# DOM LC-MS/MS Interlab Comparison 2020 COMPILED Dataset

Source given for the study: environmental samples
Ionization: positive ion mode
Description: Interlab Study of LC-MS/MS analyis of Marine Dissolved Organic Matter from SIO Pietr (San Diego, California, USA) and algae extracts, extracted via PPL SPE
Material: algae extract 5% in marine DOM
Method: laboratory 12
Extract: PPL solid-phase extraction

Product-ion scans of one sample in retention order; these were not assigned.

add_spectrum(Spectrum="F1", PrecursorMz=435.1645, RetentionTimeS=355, ions=[(435.1606, 100), (120.0815, 91), (95.0501, 86), (357.1354, 81), (269.1183, 78), (135.0811, 74), (311.1290, 74), (119.0863, 73), (417.1526, 73), (109.0657, 72), (241.1228, 71), (97.0657, 69), (403.1440, 69), (93.0709, 69)])

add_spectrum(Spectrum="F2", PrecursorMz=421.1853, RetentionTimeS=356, ions=[(343.1198, 100), (109.0657, 79), (83.0502, 73), (107.0863, 69), (269.1186, 69), (255.1025, 68), (315.1245, 68), (119.0863, 66), (95.0501, 64), (403.1438, 62), (297.1498, 59), (123.0811, 59), (121.0655, 59), (325.1100, 58)])

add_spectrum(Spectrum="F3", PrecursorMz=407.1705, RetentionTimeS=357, ions=[(329.1401, 100), (389.1622, 96), (131.0861, 90), (109.0656, 90), (119.0863, 90), (241.1234, 89), (283.1337, 88), (211.1129, 83), (145.1019, 83), (255.1387, 83), (93.0708, 81), (227.1079, 81), (107.0863, 81), (301.1448, 79)])

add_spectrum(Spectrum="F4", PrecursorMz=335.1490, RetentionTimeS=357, ions=[(317.1411, 100), (229.1224, 98), (289.1450, 86), (215.1069, 79), (303.1328, 77), (201.0917, 71), (271.1341, 71), (243.1384, 67), (173.0967, 67), (157.1019, 66), (187.1124, 64), (171.1173, 64), (257.1203, 64), (275.1310, 59)])

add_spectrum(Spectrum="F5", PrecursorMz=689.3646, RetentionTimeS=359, ions=[(689.3677, 100), (176.1077, 67), (601.3505, 42), (177.1152, 18), (206.1182, 18), (602.3535, 9), (234.1133, 4), (135.0683, 4), (95.0501, 2), (86.0974, 2), (216.1026, 2), (109.0659, 2), (70.0662, 2), (83.0501, 2)])

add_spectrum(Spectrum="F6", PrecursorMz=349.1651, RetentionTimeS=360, ions=[(331.1569, 100), (289.1111, 87), (215.1073, 86), (201.0920, 84), (157.1017, 83), (243.1376, 80), (229.1220, 78), (173.0966, 71), (229.0860, 70), (187.1124, 70), (303.1615, 70), (171.1174, 70), (285.1506, 69), (303.1252, 69)])

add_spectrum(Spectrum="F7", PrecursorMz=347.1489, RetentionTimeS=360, ions=[(347.1536, 100), (301.1452, 53), (241.1238, 52), (287.1306, 44), (227.1072, 40), (199.1125, 39), (171.1171, 39), (255.1396, 39), (119.0862, 39), (329.1406, 38), (157.1016, 36), (109.0656, 36), (213.1281, 36), (269.1201, 33)])

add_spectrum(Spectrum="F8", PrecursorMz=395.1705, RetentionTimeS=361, ions=[(377.1624, 100), (317.1402, 90), (91.0552, 90), (331.1554, 87), (271.1340, 84), (107.0863, 78), (109.0657, 78), (299.1291, 78), (105.0707, 77), (257.1183, 77), (157.1018, 76), (83.0502, 75), (229.1228, 75), (243.1023, 73)])

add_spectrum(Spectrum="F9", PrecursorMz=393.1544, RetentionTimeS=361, ions=[(120.0816, 100), (393.1595, 94), (315.1245, 78), (287.1293, 74), (375.1434, 73), (241.1234, 70), (227.1073, 68), (361.1361, 65), (347.1508, 64), (269.1183, 62), (107.0864, 58), (157.1017, 56), (105.0707, 56), (213.0922, 56)])

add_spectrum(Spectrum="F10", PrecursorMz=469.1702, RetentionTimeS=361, ions=[(109.0657, 100), (107.0864, 98), (95.0501, 94), (83.0502, 88), (123.0811, 77), (99.0450, 77), (285.1130, 76), (201.0918, 72), (215.1070, 69), (111.0448, 69), (175.0763, 69), (121.0655, 68), (135.0810, 68), (331.1197, 67)])

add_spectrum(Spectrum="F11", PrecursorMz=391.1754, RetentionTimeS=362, ions=[(149.0241, 100), (107.0864, 55), (109.0657, 53), (113.0605, 53), (135.0812, 50), (157.1017, 50), (227.1085, 50), (119.0863, 50), (285.1141, 49), (373.1719, 48), (83.0502, 48), (95.0501, 48), (285.1499, 48), (313.1446, 47)])

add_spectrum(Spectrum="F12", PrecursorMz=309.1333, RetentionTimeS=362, ions=[(203.1072, 100), (231.1016, 88), (189.0916, 79), (161.0967, 76), (291.1246, 73), (59.0503, 73), (246.1130, 72), (263.1279, 71), (245.1174, 66), (278.1396, 65), (119.0863, 60), (175.1124, 60), (217.1225, 57), (175.0758, 55)])

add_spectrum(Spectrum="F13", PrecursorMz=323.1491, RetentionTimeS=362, ions=[(323.1535, 100), (305.1400, 85), (245.1173, 78), (217.1228, 77), (217.0863, 71), (189.0916, 69), (203.1071, 68), (175.1122, 64), (173.0968, 63), (277.1447, 62), (119.0862, 61), (259.1339, 60), (157.1017, 60), (159.0811, 57)])

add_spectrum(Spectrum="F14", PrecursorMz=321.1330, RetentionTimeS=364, ions=[(215.1073, 100), (173.0967, 86), (303.1257, 83), (275.1305, 81), (201.0914, 81), (243.1034, 78), (187.1125, 78), (145.1018, 75), (261.1153, 71), (229.1225, 70), (257.1183, 67), (303.1606, 66), (157.1019, 65), (159.1175, 64)])

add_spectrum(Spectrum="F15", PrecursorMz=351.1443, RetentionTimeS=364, ions=[(351.1489, 100), (273.1141, 81), (305.1404, 70), (245.1177, 70), (333.1365, 67), (203.1072, 60), (173.0967, 58), (227.1075, 58), (287.1303, 57), (199.1125, 56), (291.1263, 55), (231.1016, 54), (157.1016, 52), (217.1229, 51)])

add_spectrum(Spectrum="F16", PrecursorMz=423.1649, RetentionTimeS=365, ions=[(345.1353, 100), (405.1534, 98), (299.1285, 97), (327.1236, 93), (423.1643, 87), (83.0501, 85), (239.1078, 83), (109.0656, 82), (391.1464, 80), (285.1136, 80), (227.1078, 77), (257.1175, 77), (271.1339, 76), (271.0979, 74)])

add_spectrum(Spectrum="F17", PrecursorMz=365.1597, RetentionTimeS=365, ions=[(347.1525, 100), (287.1301, 92), (301.1459, 90), (259.1348, 86), (241.1235, 81), (319.1567, 80), (227.1077, 78), (199.1127, 76), (157.1019, 75), (173.0968, 75), (305.1426, 70), (334.1312, 69), (329.1405, 67), (213.1281, 67)])

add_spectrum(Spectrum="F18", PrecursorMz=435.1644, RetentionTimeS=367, ions=[(109.0656, 100), (435.1603, 93), (95.0500, 84), (357.1335, 81), (93.0708, 74), (107.0864, 73), (83.0502, 71), (283.1336, 69), (133.1018, 68), (269.1185, 67), (241.1233, 67), (119.0863, 66), (81.0709, 65), (121.0655, 65)])

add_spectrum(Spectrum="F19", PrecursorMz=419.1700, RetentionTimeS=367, ions=[(109.0657, 100), (401.1599, 83), (83.0501, 77), (93.0708, 77), (95.0500, 74), (135.0809, 73), (313.1464, 72), (119.0863, 72), (107.0864, 72), (253.1245, 69), (105.0707, 68), (147.0812, 68), (81.0709, 68), (373.1670, 66)])

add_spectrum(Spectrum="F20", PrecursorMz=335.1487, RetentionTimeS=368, ions=[(317.1404, 100), (229.1225, 85), (289.1446, 74), (215.1072, 72), (257.1170, 71), (271.1339, 67), (201.0916, 64), (243.1385, 63), (145.1017, 60), (275.1303, 60), (187.1124, 59), (303.1318, 58), (157.1018, 58), (173.0966, 55)])

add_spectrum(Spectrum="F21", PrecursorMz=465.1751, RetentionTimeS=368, ions=[(109.0657, 100), (95.0501, 94), (121.0655, 83), (387.1457, 81), (83.0503, 78), (93.0707, 77), (341.1399, 77), (107.0864, 76), (281.1181, 72), (135.0812, 71), (123.0813, 69), (125.0604, 68), (119.0863, 68), (159.0809, 68)])

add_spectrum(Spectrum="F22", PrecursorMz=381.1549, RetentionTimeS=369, ions=[(303.1243, 100), (215.1073, 96), (257.1178, 95), (229.1229, 84), (201.0916, 78), (243.1021, 77), (363.1453, 74), (317.1397, 69), (173.0967, 68), (381.1530, 68), (187.1124, 67), (109.0655, 65), (349.1351, 65), (119.0862, 63)])

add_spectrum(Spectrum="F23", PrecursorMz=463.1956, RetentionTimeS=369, ions=[(109.0656, 100), (95.0500, 97), (83.0502, 90), (86.0974, 87), (107.0864, 86), (121.0655, 81), (93.0708, 80), (69.0346, 77), (161.0968, 76), (135.0810, 76), (95.0865, 75), (147.0811, 75), (119.0863, 74), (105.0706, 73)])

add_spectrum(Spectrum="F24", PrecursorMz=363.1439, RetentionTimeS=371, ions=[(363.1489, 100), (257.1185, 58), (91.0551, 57), (285.1138, 56), (317.1398, 55), (303.1255, 53), (215.1073, 52), (331.1261, 52), (157.1017, 51), (229.1226, 50), (119.0862, 50), (345.1353, 49), (211.1130, 48), (271.1340, 47)])

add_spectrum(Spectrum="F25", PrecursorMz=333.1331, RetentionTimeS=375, ions=[(227.1069, 100), (301.1176, 91), (107.0863, 88), (157.1018, 82), (315.1610, 81), (273.1174, 80), (287.1294, 79), (199.1124, 78), (185.0966, 75), (171.1172, 75), (213.1283, 75), (145.1017, 74), (119.0862, 71), (287.1653, 70)])

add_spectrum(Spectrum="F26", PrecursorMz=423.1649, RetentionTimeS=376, ions=[(345.1347, 100), (299.1290, 98), (285.1134, 94), (423.1649, 91), (257.1179, 86), (107.0864, 83), (109.0657, 81), (327.1244, 80), (215.1073, 78), (173.0970, 78), (405.1512, 74), (229.1230, 73), (239.1083, 72), (83.0502, 72)])

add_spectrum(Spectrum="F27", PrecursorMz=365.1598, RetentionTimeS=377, ions=[(365.1652, 100), (347.1514, 85), (287.1301, 84), (259.1346, 78), (301.1454, 72), (241.1232, 71), (227.1077, 69), (319.1564, 64), (199.1125, 63), (245.1177, 63), (171.1174, 62), (329.1400, 57), (157.1018, 57), (173.0968, 53)])

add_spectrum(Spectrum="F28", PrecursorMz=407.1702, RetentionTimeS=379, ions=[(86.0975, 100), (120.0815, 57), (407.1752, 56), (283.1337, 48), (389.1636, 46), (119.0863, 46), (329.1405, 45), (109.0656, 43), (93.0708, 42), (269.1187, 42), (241.1236, 39), (107.0863, 39), (157.1018, 38), (343.1552, 37)])

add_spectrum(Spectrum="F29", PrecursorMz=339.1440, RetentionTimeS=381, ions=[(121.0655, 100), (261.1124, 88), (173.0967, 88), (93.0708, 87), (215.1074, 81), (233.1175, 81), (219.1020, 77), (308.1139, 75), (201.0915, 74), (321.1348, 74), (159.0810, 72), (275.1286, 65), (187.1123, 61), (109.0656, 61)])

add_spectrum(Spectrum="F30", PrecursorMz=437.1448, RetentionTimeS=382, ions=[(109.0656, 100), (419.1744, 100), (359.1507, 99), (313.1445, 89), (83.0501, 88), (93.0708, 84), (239.1088, 83), (135.0810, 79), (107.0864, 79), (119.0862, 79), (299.1288, 77), (341.1395, 76), (125.0604, 74), (405.1638, 74)])
